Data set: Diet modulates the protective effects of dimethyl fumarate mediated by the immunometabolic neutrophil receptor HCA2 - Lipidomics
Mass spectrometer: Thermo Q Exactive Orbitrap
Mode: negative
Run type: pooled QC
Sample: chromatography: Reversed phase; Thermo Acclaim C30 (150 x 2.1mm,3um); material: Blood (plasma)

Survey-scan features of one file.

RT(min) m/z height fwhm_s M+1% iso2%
24.64 888.5994 2.9e4 341 - -
24.64 1408.2143 2.9e4 46 - -
24.74 560.9040 3.2e4 363 - -
24.78 633.1148 8.2e4 422 - -
24.81 1025.8054 3.0e4 94 - -
24.85 1340.7491 3.5e4 196 - -
24.85 1217.7789 3.4e4 94 88 -
24.88 896.8385 3.0e4 50 - -
24.92 973.0538 5.5e4 412 - -
24.92 894.8445 3.9e4 152 - -
24.92 810.8641 3.6e4 101 - -
24.92 1059.8027 2.9e4 18 - -
24.95 1013.8165 4.7e4 321 - -
24.95 1136.9263 4.6e4 283 - -
24.95 1156.9308 3.6e4 138 - -
24.97 1003.8334 3.7e4 68 - -
24.97 1150.8011 3.3e4 27 - -
24.97 1114.7376 2.9e4 139 - -
25.02 1069.7990 3.3e4 52 - -
25.04 1055.7874 3.0e4 144 - -
25.06 719.8613 3.9e4 196 - -
25.06 1081.8038 3.9e4 92 - -
25.06 1408.7362 3.2e4 97 - -
25.09 758.8692 6.1e4 83 - -
25.09 787.8485 3.6e4 239 - -
25.09 1032.8143 3.4e4 39 - -
25.13 848.8665 3.7e4 292 - -
25.16 946.8401 4.6e4 240 - -
25.23 833.8645 4.6e4 156 - -
25.23 1134.7969 3.7e4 74 - -
25.23 855.8359 2.8e4 27 - -
25.30 1054.7829 8.8e4 535 - -
25.30 1137.9293 4.3e4 147 45 -
25.30 1250.0534 3.9e4 189 - -
25.30 1165.9607 3.8e4 79 - -
25.30 1201.7894 3.1e4 103 - -
25.30 1039.8205 3.1e4 160 - -
25.30 923.8240 3.0e4 28 - -
25.37 971.8330 3.5e4 93 - -
25.37 1105.8145 3.3e4 61 - -
25.39 935.8453 3.3e4 102 - -
25.39 492.9165 2.9e4 255 - -
25.42 889.8298 3.0e4 64 - -
25.44 962.8328 4.0e4 78 - -
25.46 877.8399 6.4e4 504 - -
25.46 1326.7330 3.4e4 85 - -
25.51 945.8271 5.8e4 579 - -
25.53 998.8223 4.4e4 134 - -
25.55 1136.7873 6.1e4 373 - -
25.55 934.8243 4.5e4 281 - -
25.55 1066.8075 3.9e4 60 - -
25.55 1124.7686 3.4e4 238 - -
25.55 1038.8147 3.2e4 79 - -
25.60 867.8576 3.9e4 85 - -
25.62 1108.8955 3.4e4 130 - -
25.64 1408.7362 2.9e4 30 - -
25.67 767.8685 2.9e4 25 - -
25.71 1190.7575 5.0e4 322 - -
25.78 988.7927 5.1e4 382 - -
25.90 1165.9582 3.8e4 7 - -
25.90 1041.0416 3.7e4 243 - -
25.92 840.8728 3.1e4 228 - -
25.92 1070.7954 3.1e4 124 - -
25.94 1037.8270 3.3e4 189 - -
25.98 1364.7945 3.0e4 7 - -
26.03 692.8744 3.1e4 36 - -
26.13 1032.8126 3.3e4 50 - -
26.13 896.8387 2.9e4 58 - -
26.17 991.8112 3.4e4 48 - -
26.19 1149.7912 3.6e4 129 - -
26.19 1003.8326 3.2e4 72 - -
26.21 1071.8235 3.1e4 140 - -
26.24 1126.7573 3.0e4 30 - -
26.27 1206.7693 3.0e4 18 - -
26.29 1030.8199 2.9e4 19 - -
26.33 1202.7840 3.7e4 32 - -
26.36 862.8491 4.6e4 63 - -
26.36 1150.8000 3.2e4 83 - -
26.36 1105.8136 3.0e4 28 - -
26.38 919.0818 3.1e4 371 - -
26.38 1394.7215 3.0e4 132 - -
26.38 1361.1761 2.9e4 81 - -
26.42 1025.8038 2.9e4 22 - -
26.42 915.8021 2.9e4 11 - -
26.49 1193.9922 4.5e4 203 - -
26.49 823.8693 4.0e4 319 - -
26.49 1133.8016 3.3e4 273 - -
26.49 685.8665 3.0e4 108 - -
26.56 690.8810 4.6e4 37 - -
26.56 1472.7353 3.2e4 81 - -
26.58 1486.7513 3.3e4 39 - -
26.61 1296.8055 3.0e4 9 - -
26.61 1408.7372 3.0e4 47 - -
26.61 1269.0551 2.9e4 31 - -
26.75 872.6175 3.0e4 198 - -
26.77 755.8807 4.8e4 428 - -
26.79 714.9294 2.9e4 290 - -
26.90 1201.7887 3.3e4 86 - -
26.97 969.8403 4.0e4 34 - -
27.04 976.8480 3.3e4 67 - -
